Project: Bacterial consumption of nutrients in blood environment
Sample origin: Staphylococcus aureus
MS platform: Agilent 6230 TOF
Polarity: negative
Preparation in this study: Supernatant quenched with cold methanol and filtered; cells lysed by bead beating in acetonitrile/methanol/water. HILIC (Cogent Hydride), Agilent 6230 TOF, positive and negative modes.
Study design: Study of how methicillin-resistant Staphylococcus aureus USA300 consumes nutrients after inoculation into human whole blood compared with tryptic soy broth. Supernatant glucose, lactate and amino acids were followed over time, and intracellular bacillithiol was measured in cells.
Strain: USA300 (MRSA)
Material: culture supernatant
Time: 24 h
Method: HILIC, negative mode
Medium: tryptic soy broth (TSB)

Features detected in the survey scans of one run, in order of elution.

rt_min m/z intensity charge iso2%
17.49 1021.662 8.4e3 - -
17.49 111.884 8.2e3 - -
17.58 90.148 1.1e4 - -
17.58 357.016 5.6e3 - -
17.61 289.946 5.9e3 - -
17.63 212.928 5.1e3 - -
17.71 1021.646 8.0e3 - -
17.74 1038.002 7.8e3 - -
17.78 346.894 5.1e3 - -
17.84 254.957 5.2e3 - -
17.86 154.886 6.8e3 - -
17.91 243.821 5.2e3 - -
17.93 212.928 5.1e3 - -
17.94 111.883 7.5e3 - -
17.99 1021.662 8.9e3 - -
18.11 211.931 7.1e3 - -
18.13 288.859 6.7e3 - -
18.21 270.800 6.3e3 - -
18.26 170.865 1.3e4 - -
18.31 172.860 8.9e3 - -
18.34 154.892 7.1e3 - -
18.38 90.149 1.1e4 - -
18.38 254.957 5.6e3 - -
18.41 289.946 6.6e3 - -
18.46 296.903 7.1e3 - -
18.46 91.577 5.1e3 - -
18.48 1021.654 8.5e3 - -
18.63 211.931 6.2e3 - -
18.66 357.013 6.2e3 - -
18.68 346.900 5.3e3 - -
18.73 296.906 7.5e3 - -
18.76 111.880 8.0e3 - -
18.76 1037.992 6.1e3 - -
18.79 489.021 5.6e3 - -
18.83 211.932 6.4e3 - -
18.84 170.864 1.3e4 - -
18.89 185.862 6.7e3 - -
18.93 1021.665 8.1e3 - -
18.94 90.152 1.1e4 - -
19.06 1021.643 8.1e3 - -
19.13 154.887 7.7e3 - -
19.21 1021.657 8.0e3 - -
19.23 290.940 8.4e3 - -
19.24 91.567 5.3e3 - -
19.24 489.025 5.3e3 - -
19.29 346.904 5.2e3 - -
19.31 1021.677 7.9e3 - -
19.31 154.889 7.2e3 - -
19.33 270.801 5.9e3 - -
19.39 296.909 6.5e3 - -
19.39 357.014 5.3e3 - -
19.41 346.898 5.6e3 - -
19.43 154.887 7.2e3 - -
19.44 212.931 6.4e3 - -
19.54 111.883 8.4e3 - -
19.56 296.904 7.7e3 - -
19.61 489.025 5.4e3 - -
19.71 90.150 1.1e4 - -
19.73 290.942 9.5e3 - -
19.81 111.884 7.9e3 - -
19.83 290.936 7.9e3 - -
19.86 357.008 5.3e3 - -
19.96 220.956 5.1e3 - -
19.99 154.886 6.7e3 - -
19.99 346.903 6.3e3 - -
20.04 346.899 5.4e3 - -
20.06 296.912 6.4e3 - -
20.08 290.941 8.9e3 1 -
20.08 374.914 5.4e3 - -
20.09 111.883 7.6e3 - -
20.11 185.863 5.8e3 - -
20.16 286.861 7.0e3 - -
20.23 254.959 6.0e3 - -
20.28 90.151 1.1e4 - -
20.33 280.831 5.7e3 - -
20.34 212.841 5.6e3 - -
20.38 154.889 6.8e3 - -
20.39 489.023 5.9e3 - -
20.39 222.876 5.2e3 - -
20.44 210.962 3.4e4 - -
20.44 296.905 7.8e3 - -
20.44 212.929 6.8e3 - -
20.46 1021.652 8.6e3 - -
20.46 414.969 5.6e3 - -
20.52 1038.000 7.3e3 - -
20.54 211.931 7.7e3 - -
20.56 357.008 5.8e3 - -
20.59 90.151 1.0e4 - -
20.59 290.941 8.1e3 - -
20.61 111.883 8.3e3 - -
20.62 346.898 5.4e3 - -
20.67 1035.737 7.6e3 - -
20.69 254.956 5.5e3 - -
20.74 91.603 5.2e3 - -
20.77 162.908 2.1e4 - -
20.77 111.883 7.9e3 - -
20.81 1021.649 8.4e3 - -
20.84 288.859 6.8e3 - -
20.92 154.886 6.6e3 - -
20.96 296.902 6.2e3 - -
20.99 154.891 7.1e3 - -
21.01 289.947 6.2e3 - -
21.04 90.147 1.1e4 - -
21.07 290.941 7.9e3 - -
21.09 414.966 6.8e3 - -
21.11 1021.643 8.4e3 - -
21.12 290.935 7.5e3 - -
21.14 174.978 5.7e3 - -
21.16 346.899 5.4e3 - -
21.21 489.018 5.2e3 - -
21.22 254.958 6.9e3 - -
21.26 296.906 8.0e3 - -
21.37 286.861 6.9e3 - -
21.46 154.891 5.7e3 - -
21.46 212.842 5.4e3 - -
21.49 1021.678 8.2e3 - -
21.49 357.008 5.6e3 - -
21.57 111.880 8.0e3 - -
21.62 1038.007 6.2e3 - -
21.66 290.939 8.4e3 - -
21.67 289.942 5.4e3 - -
21.71 90.150 1.0e4 - -
21.77 111.878 7.9e3 - -
21.82 1021.658 8.1e3 - -
21.82 289.948 6.8e3 - -
21.91 211.932 8.3e3 - -
21.91 296.908 7.2e3 - -
21.92 1022.786 5.1e3 - -
21.99 154.888 7.7e3 - -
22.01 212.930 6.6e3 - -
22.02 1021.635 8.2e3 - -
22.04 288.859 7.0e3 - -
22.06 296.904 7.0e3 - -
22.09 90.151 1.1e4 - -
22.22 111.888 8.1e3 - -
22.22 212.842 5.2e3 - -
22.29 289.944 5.9e3 - -
22.29 297.934 5.5e3 - -
22.36 346.903 5.8e3 - -
22.46 154.886 6.4e3 - -
22.49 357.007 5.3e3 - -
22.51 1021.665 8.6e3 - -
22.52 346.905 6.1e3 - -
22.56 280.831 5.2e3 - -
22.67 238.931 9.3e3 - -
22.67 212.929 8.6e3 - -
22.72 264.935 5.6e3 - -
22.82 90.151 1.1e4 - -
22.86 1021.663 8.3e3 - -
22.87 346.899 5.8e3 - -
22.89 154.890 6.3e3 - -
22.92 154.885 7.4e3 - -
22.92 288.859 6.9e3 - -
22.96 111.881 7.9e3 - -
22.99 1022.794 5.2e3 - -
23.01 296.906 6.6e3 - -
23.07 174.979 5.6e3 - -
23.09 111.878 8.3e3 - -
23.09 235.031 5.6e3 - -
23.16 286.861 7.0e3 - -
23.26 254.958 6.4e3 - -
23.27 62.988 5.2e3 - -
23.29 90.148 1.0e4 - -
23.29 111.878 8.2e3 - -
23.29 154.888 6.6e3 - -
23.31 346.900 6.3e3 - -
23.34 1021.646 8.0e3 - -
23.36 212.930 8.3e3 - -
23.54 296.903 6.7e3 - -
23.56 90.146 1.0e4 - -
23.61 358.922 6.5e3 - -
23.61 298.900 5.3e3 - -
23.72 289.945 6.5e3 - -
23.76 290.936 7.1e3 - -
